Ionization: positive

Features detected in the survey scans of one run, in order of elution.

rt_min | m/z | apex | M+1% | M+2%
2.67 | 594.308 | 8.6e3 | - | -
2.67 | 593.707 | 8.6e3 | - | -
2.67 | 390.229 | 8.2e3 | - | -
2.67 | 706.367 | 5.6e3 | - | -
2.67 | 454.686 | 4.2e3 | 55 | -
2.67 | 494.019 | 1.7e4 | 51 | -
2.67 | 494.270 | 1.6e4 | - | -
2.67 | 599.390 | 8.8e3 | - | -
2.67 | 658.356 | 8.3e3 | 98 | -
2.67 | 585.601 | 6.5e3 | 78 | -
2.67 | 706.224 | 5.7e3 | - | -
2.67 | 509.239 | 4.9e3 | - | -
2.67 | 699.106 | 4.8e3 | 105 | -
2.67 | 705.942 | 4.4e3 | - | -
2.68 | 706.088 | 6.0e3 | - | -
2.68 | 701.972 | 5.2e3 | - | -
2.68 | 584.975 | 5.2e3 | 71 | -
2.68 | 414.740 | 7.3e3 | - | -
2.68 | 701.774 | 5.5e3 | - | -
2.68 | 236.999 | 5.1e3 | - | -
2.68 | 674.335 | 4.8e3 | - | -
2.69 | 245.186 | 1.1e4 | - | -
2.69 | 605.314 | 7.8e3 | 63 | -
2.69 | 450.498 | 7.7e3 | - | -
2.69 | 474.257 | 6.5e3 | 55 | -
2.69 | 336.193 | 4.5e3 | - | -
2.69 | 543.616 | 2.7e4 | 83 | -
2.69 | 450.504 | 8.6e3 | - | -
2.69 | 450.249 | 8.4e3 | 61 | -
2.69 | 417.449 | 7.4e3 | 50 | -
2.69 | 556.265 | 7.3e3 | - | -
2.69 | 239.966 | 6.8e3 | - | -
2.69 | 417.701 | 6.1e3 | - | -
2.69 | 557.086 | 5.5e3 | - | -
2.69 | 557.286 | 5.3e3 | - | -
2.69 | 814.916 | 4.6e3 | - | -
2.69 | 464.406 | 4.3e3 | 67 | -
2.70 | 215.125 | 8.0e3 | - | -
2.70 | 257.975 | 5.0e3 | - | -
2.70 | 717.862 | 4.7e3 | - | -
2.70 | 508.275 | 4.2e3 | - | -
2.70 | 777.633 | 2.2e4 | 147 | -
2.70 | 541.286 | 1.9e4 | 54 | -
2.70 | 506.622 | 1.6e4 | 91 | -
2.70 | 830.197 | 6.0e3 | - | -
2.70 | 770.420 | 6.0e3 | 67 | -
2.70 | 558.950 | 5.9e3 | 102 | -
2.70 | 787.369 | 5.6e3 | - | -
2.70 | 830.593 | 5.6e3 | - | -
2.70 | 330.201 | 5.4e3 | - | -
2.70 | 446.233 | 5.2e3 | - | -
2.70 | 759.937 | 5.2e3 | - | -
2.70 | 792.982 | 5.0e3 | - | -
2.70 | 630.099 | 4.8e3 | - | -
2.70 | 419.712 | 4.4e3 | - | -
2.71 | 948.208 | 2.7e4 | 88 | -
2.71 | 759.373 | 2.6e4 | - | -
2.71 | 758.573 | 2.4e4 | 51 | -
2.71 | 461.014 | 2.3e4 | 53 | -
2.71 | 147.091 | 1.3e4 | - | -
2.71 | 947.961 | 1.2e4 | - | -
2.71 | 766.562 | 1.2e4 | - | -
2.71 | 437.865 | 1.0e4 | 69 | -
2.71 | 766.364 | 1.0e4 | - | -
2.71 | 766.763 | 1.0e4 | - | -
2.71 | 614.684 | 8.7e3 | 61 | -
2.71 | 957.947 | 6.9e3 | - | -
2.71 | 766.964 | 6.8e3 | - | -
2.71 | 793.185 | 6.7e3 | - | -
2.71 | 419.465 | 6.1e3 | - | -
2.71 | 766.160 | 5.7e3 | - | -
2.71 | 793.387 | 5.7e3 | - | -
2.71 | 787.618 | 5.6e3 | - | -
2.71 | 328.657 | 5.3e3 | - | -
2.71 | 957.693 | 5.1e3 | 113 | -
2.71 | 461.265 | 2.5e4 | - | -
2.71 | 948.966 | 1.2e4 | - | -
2.71 | 346.199 | 6.1e3 | 32 | -
2.72 | 402.743 | 6.0e3 | - | -
2.72 | 632.827 | 5.5e3 | 67 | -
2.72 | 560.693 | 4.9e3 | - | -
2.72 | 700.365 | 4.9e3 | 51 | -
2.72 | 573.305 | 1.6e4 | 54 | -
2.72 | 698.374 | 1.3e4 | 73 | -
2.72 | 511.759 | 7.6e3 | - | -
2.72 | 511.507 | 7.5e3 | 61 | -
2.72 | 749.123 | 4.6e3 | 114 | -
2.73 | 516.306 | 3.2e4 | 54 | -
2.73 | 578.804 | 1.7e4 | 62 | -
2.73 | 465.926 | 1.2e4 | 96 | -
2.73 | 535.281 | 6.0e3 | 56 | -
2.73 | 357.192 | 5.4e3 | - | -
2.73 | 619.636 | 5.3e3 | - | -
2.73 | 491.932 | 1.1e4 | 87 | -
2.73 | 273.951 | 5.8e3 | - | -
2.73 | 623.302 | 5.3e3 | - | -
2.73 | 218.148 | 5.1e3 | - | -
2.73 | 553.296 | 4.5e3 | - | -
2.73 | 126.994 | 4.2e3 | - | -
2.74 | 394.874 | 2.9e4 | - | -
2.74 | 591.807 | 1.1e4 | 68 | -
2.74 | 407.523 | 5.4e3 | - | -
2.74 | 530.311 | 4.5e3 | 69 | -
2.74 | 447.564 | 3.2e4 | 71 | -
2.74 | 620.318 | 3.1e4 | 61 | -
2.74 | 478.489 | 2.6e4 | - | -
2.74 | 478.237 | 2.1e4 | 59 | -
2.74 | 426.532 | 1.6e4 | 72 | -
2.74 | 637.648 | 1.1e4 | - | -
2.74 | 670.842 | 1.1e4 | 74 | -
2.74 | 440.246 | 8.6e3 | - | -
2.74 | 440.500 | 8.0e3 | - | -
2.74 | 574.321 | 7.1e3 | 101 | -
2.74 | 460.212 | 7.0e3 | 67 | -
2.74 | 639.297 | 7.0e3 | - | -
2.74 | 637.980 | 6.0e3 | - | -
2.74 | 618.560 | 5.5e3 | - | -
2.74 | 400.584 | 4.8e3 | - | -
2.74 | 320.152 | 4.6e3 | - | -
2.74 | 618.311 | 4.4e3 | 94 | -
2.75 | 874.413 | 2.9e4 | 38 | 9
2.75 | 365.867 | 1.1e4 | 78 | -
2.75 | 304.793 | 1.0e4 | - | -
2.75 | 437.713 | 9.6e3 | - | -
2.75 | 448.698 | 8.2e3 | 59 | -
2.75 | 475.658 | 6.1e3 | - | -
2.75 | 718.377 | 5.4e3 | - | -
2.75 | 432.279 | 3.1e4 | - | -
2.75 | 437.236 | 2.7e4 | - | -
2.75 | 538.783 | 2.6e4 | 34 | -
2.75 | 538.531 | 2.3e4 | 75 | -
2.75 | 300.199 | 1.6e4 | 34 | -
2.75 | 548.290 | 1.2e4 | 59 | -
2.75 | 415.248 | 9.8e3 | - | -
2.75 | 539.282 | 8.0e3 | - | -
2.75 | 400.995 | 6.9e3 | - | -
2.75 | 401.245 | 6.7e3 | - | -
2.75 | 717.703 | 5.7e3 | - | -
2.75 | 177.954 | 5.2e3 | - | -
2.75 | 506.269 | 5.1e3 | 75 | -
2.75 | 534.317 | 4.3e3 | - | -
2.76 | 576.805 | 1.8e4 | 62 | -
2.76 | 263.138 | 1.2e4 | - | -
2.76 | 397.519 | 8.2e3 | 69 | -
2.76 | 627.331 | 5.9e3 | 58 | -
2.76 | 378.165 | 4.7e3 | - | -
2.76 | 418.555 | 1.2e4 | - | -
2.76 | 526.065 | 8.2e3 | - | -
2.76 | 657.085 | 6.5e3 | - | -
2.76 | 627.322 | 5.8e3 | 59 | -
2.76 | 657.333 | 4.9e3 | - | -
2.76 | 526.271 | 4.7e3 | - | -
2.77 | 507.940 | 1.9e4 | 96 | -
2.77 | 381.206 | 1.5e4 | 38 | -
2.77 | 381.455 | 1.2e4 | - | -
2.77 | 525.868 | 9.3e3 | - | -
2.77 | 438.238 | 8.4e3 | - | -
2.77 | 343.127 | 7.8e3 | - | -
2.77 | 365.394 | 6.8e3 | - | -
2.77 | 608.641 | 6.1e3 | - | -
2.77 | 419.465 | 5.3e3 | - | -
2.77 | 419.714 | 5.3e3 | - | -
2.77 | 558.949 | 4.8e3 | 132 | -
2.78 | 456.486 | 3.2e4 | - | -
2.78 | 397.227 | 2.5e4 | 50 | -
2.78 | 583.313 | 2.3e4 | 91 | -
2.78 | 437.990 | 1.4e4 | - | -
2.78 | 607.976 | 1.2e4 | 101 | -
2.78 | 245.186 | 8.9e3 | - | -
2.78 | 365.189 | 8.1e3 | - | -
2.78 | 528.290 | 7.4e3 | 94 | -
2.78 | 456.985 | 6.5e3 | - | -
2.78 | 465.725 | 4.8e3 | - | -
2.78 | 425.715 | 4.6e3 | 73 | -
2.78 | 793.433 | 4.5e3 | - | -
2.78 | 428.174 | 1.6e4 | 50 | -
2.78 | 817.391 | 1.5e4 | 39 | -
2.78 | 248.220 | 1.4e4 | - | -
2.78 | 443.426 | 1.0e4 | - | -
2.78 | 554.281 | 8.2e3 | - | -
2.78 | 369.858 | 6.3e3 | - | -
2.78 | 495.768 | 6.1e3 | - | -
2.78 | 273.955 | 5.5e3 | - | -
2.78 | 369.690 | 5.4e3 | 88 | -
2.78 | 663.889 | 4.8e3 | 88 | -
2.79 | 443.625 | 1.3e4 | - | -
2.79 | 442.926 | 9.8e3 | 91 | -
2.79 | 441.787 | 6.6e3 | - | -
2.79 | 882.564 | 6.5e3 | 57 | -
2.79 | 554.531 | 6.1e3 | - | -
2.79 | 597.330 | 5.6e3 | 96 | -
2.79 | 430.033 | 5.4e3 | - | -
2.79 | 372.674 | 4.8e3 | 47 | -
2.80 | 481.746 | 2.1e4 | - | -
2.80 | 481.495 | 2.0e4 | 56 | -
2.80 | 537.288 | 8.6e3 | 52 | -
2.80 | 537.538 | 7.0e3 | 37 | -
2.80 | 641.658 | 6.9e3 | 113 | -
2.80 | 448.259 | 6.8e3 | 57 | -
2.80 | 430.232 | 6.6e3 | - | -
